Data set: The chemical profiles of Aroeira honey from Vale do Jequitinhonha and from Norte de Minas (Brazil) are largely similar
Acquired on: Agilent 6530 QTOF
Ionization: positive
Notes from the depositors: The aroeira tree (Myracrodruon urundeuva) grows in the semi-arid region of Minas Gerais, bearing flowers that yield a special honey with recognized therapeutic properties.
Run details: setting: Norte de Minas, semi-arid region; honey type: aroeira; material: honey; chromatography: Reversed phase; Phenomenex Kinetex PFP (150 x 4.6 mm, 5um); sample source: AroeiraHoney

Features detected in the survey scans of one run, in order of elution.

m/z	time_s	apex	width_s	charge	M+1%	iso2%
282.132	378	1.4e3	9	-	-	-
165.903	378	1.0e3	17	-	-	-
325.270	378	1.0e3	4	-	-	-
323.124	378	1.4e3	5	-	-	-
234.151	378	1.2e3	7	-	-	-
330.142	378	1.0e3	3	-	-	-
243.941	378	9.8e2	12	-	-	-
279.162	379	1.1e3	3	-	-	-
162.088	379	9.7e2	4	-	-	-
140.956	379	1.4e3	18	-	-	-
320.112	379	1.3e3	4	-	-	-
501.156	379	1.0e3	6	-	-	-
117.056	379	9.9e2	6	-	-	-
134.943	380	1.1e3	12	-	-	-
156.930	380	9.6e2	5	-	-	-
339.157	380	1.3e3	6	-	-	-
127.074	382	1.0e3	4	-	-	-
409.196	382	4.3e3	5	1	25	-
196.131	382	1.5e3	6	-	-	-
347.291	383	3.3e3	4	-	-	-
311.076	383	1.5e3	5	-	-	-
177.161	383	1.2e3	3	-	-	-
122.966	383	1.8e3	3	-	-	-
217.106	383	9.7e2	5	-	-	-
232.148	384	3.5e3	3	-	-	-
174.992	384	1.3e3	12	-	-	-
119.050	385	1.1e3	19	-	-	-
104.108	385	1.0e3	3	-	-	-
161.060	386	1.2e3	5	-	-	-
144.101	387	1.0e3	9	-	-	-
134.940	388	1.1e3	5	-	-	-
135.045	388	1.1e3	17	-	-	-
412.215	388	1.0e3	12	-	-	-
320.114	388	9.6e2	6	-	-	-
122.097	388	3.7e3	3	-	-	-
319.130	388	1.2e3	7	-	-	-
315.157	389	1.5e3	10	-	-	-
136.075	389	1.4e3	4	-	-	-
105.034	389	1.0e3	8	-	-	-
232.133	389	2.4e3	9	-	-	-
297.241	389	2.1e3	7	-	-	-
353.302	389	1.3e3	10	-	-	-
243.942	389	9.9e2	4	-	-	-
178.121	390	2.0e3	9	-	-	-
232.097	390	1.5e3	5	-	-	-
652.245	390	2.0e3	7	-	-	-
111.045	390	1.2e3	5	-	-	-
135.080	390	1.0e3	10	-	-	-
313.176	390	9.8e2	9	-	-	-
126.968	391	1.3e3	16	-	-	-
388.077	391	1.3e3	8	-	-	-
190.087	391	1.2e3	13	-	-	-
424.044	391	1.2e3	5	-	-	-
283.137	391	3.8e3	13	-	-	-
386.084	391	1.4e3	11	-	-	-
402.063	392	2.6e3	7	-	-	-
709.190	392	1.6e3	11	-	-	-
943.992	392	1.2e3	13	-	-	-
220.097	392	1.2e3	17	-	-	-
218.079	392	1.2e3	3	-	-	-
208.097	392	4.0e3	14	-	-	-
244.097	392	1.4e3	13	-	-	-
150.093	392	1.3e3	6	-	-	-
216.980	392	1.0e3	8	-	-	-
325.270	392	9.9e2	6	-	-	-
162.090	393	3.6e3	12	-	-	-
699.231	393	2.5e3	8	-	-	-
274.108	393	2.2e3	8	-	-	-
276.055	393	2.2e3	9	-	-	-
464.062	393	1.9e3	11	1	27	-
412.090	393	1.9e3	8	1	23	-
420.034	393	1.3e3	6	-	-	-
174.092	393	1.2e3	9	-	-	-
144.080	393	2.2e3	10	-	-	-
112.956	393	1.7e3	21	-	-	-
162.130	393	1.5e3	12	-	-	-
266.129	393	1.4e3	7	-	-	-
127.039	394	3.1e3	11	-	-	-
143.059	394	1.4e3	18	-	-	-
715.201	394	1.3e3	10	1	57	-
126.950	394	1.0e3	4	-	-	-
382.060	394	1.8e3	9	-	-	-
178.123	394	1.3e3	8	-	-	-
247.113	394	1.2e3	6	-	-	-
262.107	394	9.6e2	4	-	-	-
280.118	395	1.9e3	7	-	-	-
298.127	395	1.8e3	5	-	-	-
133.084	395	1.6e3	9	-	-	-
145.050	395	1.4e3	14	-	-	-
150.091	395	1.4e3	11	-	-	-
418.034	395	2.0e3	13	-	-	-
311.069	395	1.4e3	7	-	-	-
501.157	396	2.9e3	5	1	28	-
268.118	396	2.2e3	5	-	-	-
179.089	396	1.6e3	12	-	-	-
341.121	396	1.1e3	4	-	-	-
470.165	396	1.0e3	4	-	-	-
405.174	396	1.8e3	8	-	-	-
752.147	396	1.5e3	6	1	61	-
167.034	396	1.5e3	12	-	-	-
117.058	396	1.4e3	7	-	-	-
731.170	396	1.4e3	11	1	60	-
569.117	396	1.2e3	5	-	-	-
730.166	396	9.8e2	7	-	-	-
332.111	397	3.2e3	10	-	-	-
264.054	397	2.2e3	10	-	-	-
529.150	397	1.8e3	4	1	40	-
701.213	397	1.8e3	4	1	62	-
333.109	397	1.3e3	16	-	-	-
222.112	397	1.3e3	7	-	-	-
373.112	397	1.1e3	3	-	-	-
700.231	397	1.0e3	9	-	-	-
517.177	397	9.9e2	3	-	-	-
520.203	397	3.8e3	4	-	-	-
353.135	397	2.6e3	4	1	36	-
391.094	397	2.1e3	5	-	-	-
539.159	397	1.9e3	4	-	-	-
549.166	397	1.6e3	3	-	-	-
556.172	397	1.5e3	4	-	-	-
515.186	397	1.4e3	3	-	-	-
723.195	397	1.2e3	4	-	-	-
546.139	397	1.2e3	5	-	-	-
1104.241	397	1.2e3	4	-	-	-
407.068	397	1.2e3	4	-	-	-
387.085	397	1.2e3	5	-	-	-
101.039	397	1.1e3	5	-	-	-
547.139	397	1.0e3	6	-	-	-
148.076	398	4.3e3	5	-	-	-
188.068	398	3.3e3	5	-	-	-
255.983	398	2.8e3	5	-	-	-
518.212	398	2.3e3	4	1	41	-
385.084	398	2.2e3	4	-	-	-
528.143	398	2.1e3	8	-	-	-
250.039	398	1.9e3	5	-	-	-
542.185	398	1.7e3	3	-	-	-
553.147	398	1.7e3	6	-	-	-
554.145	398	1.3e3	6	-	-	-
499.163	398	1.2e3	5	-	-	-
397.110	398	1.1e3	3	-	-	-
375.125	398	1.0e3	5	-	-	-
392.097	398	1.0e3	6	-	-	-
370.113	398	1.7e3	6	-	-	-
230.080	398	1.3e3	9	-	-	-
473.126	398	1.1e3	3	-	-	-
536.391	398	9.9e2	7	-	-	-
339.106	399	3.4e3	5	-	-	-
365.105	399	3.0e3	7	-	-	-
299.113	399	1.7e3	6	-	-	-
120.048	399	1.5e3	7	-	-	-
257.979	399	1.4e3	6	-	-	-
454.172	399	1.4e3	8	-	-	-
314.101	399	1.3e3	9	-	-	-
533.172	399	1.0e3	5	-	-	-
202.098	399	1.9e3	4	-	-	-
256.097	401	1.0e3	5	-	-	-
321.141	401	2.1e3	4	-	-	-
162.129	401	1.2e3	3	-	-	-
382.150	401	1.1e3	4	-	-	-
274.112	402	1.0e3	5	-	-	-
140.955	402	1.1e3	5	-	-	-
293.172	403	1.1e3	4	-	-	-
120.907	403	1.0e3	18	-	-	-
365.109	404	2.0e3	5	-	-	-
220.119	404	2.6e3	4	-	-	-
126.949	404	1.1e3	11	-	-	-
184.096	405	1.3e3	5	-	-	-
242.100	405	3.3e3	4	-	-	-
202.107	405	2.1e3	3	-	-	-
170.996	405	1.5e3	8	-	-	-
132.005	405	9.9e2	5	-	-	-
135.081	406	9.8e2	8	-	-	-
134.943	406	9.6e2	6	-	-	-
261.043	406	9.8e2	4	-	-	-
297.239	407	1.6e3	8	-	-	-
198.933	407	9.8e2	5	-	-	-
446.203	407	2.5e3	4	1	33	-
325.272	407	9.7e2	25	-	-	-
354.151	408	1.2e3	5	-	-	-
135.043	408	1.1e3	35	-	-	-
154.974	408	1.2e3	16	-	-	-
216.979	408	1.1e3	13	-	-	-
126.969	408	1.0e3	8	-	-	-
140.956	409	1.1e3	7	-	-	-
441.299	409	9.8e2	9	-	-	-
179.084	409	1.1e3	4	-	-	-
134.893	410	1.5e3	16	-	-	-
162.130	410	1.3e3	17	-	-	-
258.121	410	1.0e3	4	-	-	-
230.128	411	2.8e3	4	-	-	-
175.152	411	1.0e3	7	-	-	-
274.120	411	2.1e3	4	-	-	-
156.077	411	1.9e3	4	-	-	-
141.958	411	1.5e3	15	-	-	-
265.023	411	1.5e3	14	-	-	-
230.175	411	9.5e2	8	-	-	-
501.160	412	1.6e3	4	-	-	-
191.118	412	4.3e3	4	-	-	-
173.107	412	3.0e3	4	-	-	-
157.076	412	1.2e3	8	-	-	-
298.130	413	3.9e3	6	-	-	-
148.075	413	1.5e3	4	-	-	-
315.102	413	1.1e3	5	-	-	-
367.151	414	4.1e3	4	-	-	-
234.112	414	1.4e3	9	-	-	-
285.151	414	1.2e3	7	-	-	-
368.146	414	1.1e3	3	-	-	-
141.004	414	1.1e3	7	-	-	-
217.105	415	4.3e3	21	-	-	-
158.060	415	4.0e3	13	-	-	-
136.076	415	3.5e3	4	-	-	-
221.092	415	2.6e3	11	-	-	-
118.065	415	1.6e3	5	-	-	-
192.066	415	1.5e3	5	-	-	-
262.108	415	1.5e3	7	-	-	-
231.083	415	1.3e3	28	-	-	-
152.905	415	1.1e3	5	-	-	-
237.090	415	1.1e3	2	-	-	-
110.060	415	1.6e3	4	-	-	-
174.056	415	1.3e3	4	-	-	-
151.030	415	1.1e3	4	-	-	-
141.960	416	1.1e3	11	-	-	-
137.061	416	1.0e3	5	-	-	-
140.959	417	1.1e3	13	-	-	-
353.305	417	1.2e3	4	-	-	-
401.190	417	9.9e2	5	-	-	-
264.126	418	1.9e3	5	-	-	-
311.074	418	1.6e3	4	-	-	-
543.182	418	1.5e3	4	-	-	-
339.159	418	1.3e3	4	-	-	-
349.176	418	1.0e3	4	-	-	-
341.122	418	1.0e3	3	-	-	-
120.906	418	1.1e3	10	-	-	-
118.919	419	3.6e3	77	-	-	-
113.964	419	2.1e3	53	-	-	-
405.165	419	1.1e3	4	-	-	-
138.965	419	1.8e3	38	-	-	-
122.968	419	1.6e3	21	-	-	-
392.289	419	1.1e3	8	-	-	-
134.940	419	1.0e3	21	-	-	-
146.060	420	2.3e3	10	-	-	-
243.941	420	9.9e2	28	-	-	-
339.154	420	1.1e3	6	-	-	-
109.943	421	1.5e3	3	-	-	-
245.078	422	1.0e3	8	-	-	-
441.803	423	1.2e3	32	-	-	-
174.991	423	1.3e3	14	-	-	-
127.073	423	1.1e3	13	-	-	-
255.267	423	1.0e3	26	-	-	-
329.173	424	2.2e3	3	-	-	-
333.103	424	1.2e3	22	-	-	-
129.103	424	1.2e3	30	-	-	-
121.029	424	3.0e3	18	-	-	-
166.959	424	1.6e3	14	-	-	-
317.115	424	1.2e3	4	-	-	-
260.094	424	1.0e3	5	-	-	-
176.071	425	1.5e3	18	-	-	-
179.070	425	1.1e3	10	-	-	-
178.125	425	1.1e3	7	-	-	-
943.991	425	1.5e3	15	-	-	-
170.995	425	1.2e3	10	-	-	-
123.044	426	1.0e3	5	-	-	-
289.155	426	3.5e3	4	1	20	-
136.075	426	1.2e3	7	-	-	-
280.117	426	1.1e3	5	-	-	-
924.015	426	1.0e3	17	-	-	-
124.960	427	9.7e2	10	-	-	-
501.156	427	1.6e3	4	-	-	-
234.149	427	9.8e2	9	-	-	-
179.089	428	1.5e3	6	-	-	-
306.133	428	1.0e3	4	-	-	-
107.049	428	2.5e3	6	-	-	-
512.373	428	2.2e3	5	1	49	-
243.122	428	1.7e3	4	-	-	-
104.057	428	1.4e3	6	-	-	-
309.096	429	2.4e3	4	-	-	-
134.095	429	1.3e3	6	-	-	-
351.078	429	1.0e3	18	-	-	-
513.373	429	1.4e3	5	-	-	-
276.123	430	3.5e3	4	1	28	-
145.076	430	1.6e3	6	-	-	-
216.980	430	9.8e2	12	-	-	-
446.202	430	2.3e3	13	-	-	-
315.154	430	1.3e3	4	-	-	-
144.080	431	1.0e3	10	-	-	-
303.142	431	1.3e3	8	-	-	-
265.023	432	1.6e3	9	-	-	-
176.071	432	1.5e3	10	-	-	-
126.949	432	1.2e3	15	-	-	-
144.104	432	9.8e2	4	-	-	-
299.114	432	2.1e3	4	-	-	-
339.106	432	1.6e3	14	-	-	-
154.976	432	9.9e2	6	-	-	-
345.110	432	9.7e2	4	-	-	-
128.951	433	3.3e3	91	-	-	-
141.004	433	1.1e3	3	-	-	-
179.070	433	1.0e3	11	-	-	-
121.029	434	2.8e3	9	-	-	-
109.102	435	1.5e3	7	-	-	-
140.957	435	1.2e3	23	-	-	-
151.114	435	1.1e3	6	-	-	-
134.097	435	1.6e3	6	-	-	-
289.097	435	1.6e3	5	-	-	-
248.129	435	1.4e3	12	-	-	-
129.054	435	1.1e3	6	-	-	-
192.103	436	1.7e3	6	-	-	-
104.107	436	1.2e3	2	-	-	-
422.328	436	9.9e2	6	-	-	-
151.030	436	9.5e2	4	-	-	-
166.086	436	1.4e3	4	-	-	-
187.153	436	1.3e3	12	-	-	-
224.092	436	9.9e2	21	-	-	-
133.053	437	2.2e3	5	-	-	-
194.118	437	2.1e3	13	-	-	-
380.136	437	1.3e3	3	-	-	-
132.045	437	1.2e3	6	-	-	-
156.137	437	1.1e3	4	-	-	-
162.131	437	9.9e2	11	-	-	-
117.058	437	3.1e3	7	-	-	-
149.058	437	3.0e3	3	-	-	-
245.078	437	1.2e3	6	-	-	-
154.086	438	3.3e3	5	-	-	-
123.099	438	1.3e3	13	-	-	-
200.091	438	1.9e3	4	-	-	-
137.062	439	1.2e3	6	-	-	-
160.075	439	3.4e3	5	-	-	-
191.117	439	2.5e3	4	-	-	-
116.931	439	1.7e3	10	-	-	-
123.117	439	1.5e3	22	-	-	-
389.177	439	1.1e3	3	-	-	-
167.048	440	3.3e3	5	-	-	-
142.086	440	2.4e3	4	-	-	-
109.044	440	2.3e3	5	-	-	-
382.150	440	1.1e3	9	-	-	-
228.041	440	1.1e3	4	-	-	-
139.109	440	1.0e3	7	-	-	-
101.039	440	2.5e3	4	-	-	-
123.059	440	2.4e3	4	-	-	-
111.060	440	2.1e3	5	-	-	-
255.270	440	1.2e3	3	-	-	-
135.045	440	9.7e2	7	-	-	-
185.111	443	1.8e3	29	-	-	-
248.128	443	1.5e3	6	-	-	-
193.930	443	1.0e3	13	-	-	-
247.108	444	1.5e3	6	-	-	-
134.941	444	1.1e3	21	-	-	-
379.097	444	9.5e2	4	-	-	-
128.143	444	3.0e3	27	-	-	-
145.076	444	1.6e3	6	-	-	-
258.170	444	1.4e3	18	-	-	-
111.045	444	1.3e3	5	-	-	-
365.105	444	1.2e3	22	-	-	-
120.907	444	1.1e3	13	-	-	-
265.024	445	1.9e3	15	-	-	-
109.029	445	1.6e3	5	-	-	-
334.140	445	1.7e3	4	-	-	-
126.968	445	1.4e3	8	-	-	-
110.073	445	1.4e3	5	-	-	-
179.073	445	1.0e3	4	-	-	-
374.181	445	9.6e2	16	-	-	-
190.086	446	3.1e3	33	1	24	-
341.263	447	1.1e3	3	-	-	-
279.159	448	2.1e3	18	1	22	27
133.064	448	1.7e3	13	-	-	-
122.966	448	1.6e3	9	-	-	-
395.181	448	1.3e3	4	-	-	-
579.298	448	1.2e3	4	-	-	-
123.095	448	1.1e3	5	-	-	-
158.098	448	1.1e3	4	-	-	-
319.165	448	9.8e2	3	-	-	-
176.107	448	4.3e3	5	-	-	-
154.050	448	2.0e3	5	-	-	-
222.113	448	1.5e3	6	-	-	-
151.030	448	1.1e3	11	-	-	-
261.046	448	9.9e2	5	-	-	-
217.105	449	2.4e3	14	-	-	-
105.034	449	1.4e3	4	-	-	-
273.218	449	1.3e3	4	-	-	-
129.102	449	1.2e3	8	-	-	-
255.267	449	1.2e3	6	-	-	-
129.056	449	1.0e3	4	-	-	-
179.070	449	2.5e3	8	-	-	-
943.991	449	1.9e3	22	-	-	-
311.075	449	1.3e3	4	-	-	-
241.105	449	1.3e3	2	-	-	-
122.055	449	1.1e3	5	-	-	-
245.079	449	1.0e3	15	-	-	-
264.123	450	1.1e3	6	-	-	-
124.992	450	1.1e3	4	-	-	-
311.135	450	1.0e3	39	-	-	-
322.128	450	1.8e3	6	1	30	-
144.982	450	1.1e3	6	-	-	-
114.951	451	1.1e3	4	-	-	-
300.182	451	1.0e3	3	-	-	-
111.043	451	1.2e3	6	-	-	-
289.120	451	1.2e3	3	-	-	-
207.033	451	1.0e3	13	-	-	-
189.077	452	1.6e3	4	-	-	-
194.117	452	1.3e3	13	-	-	-
158.153	452	1.1e3	3	-	-	-
317.115	452	1.0e3	14	-	-	-
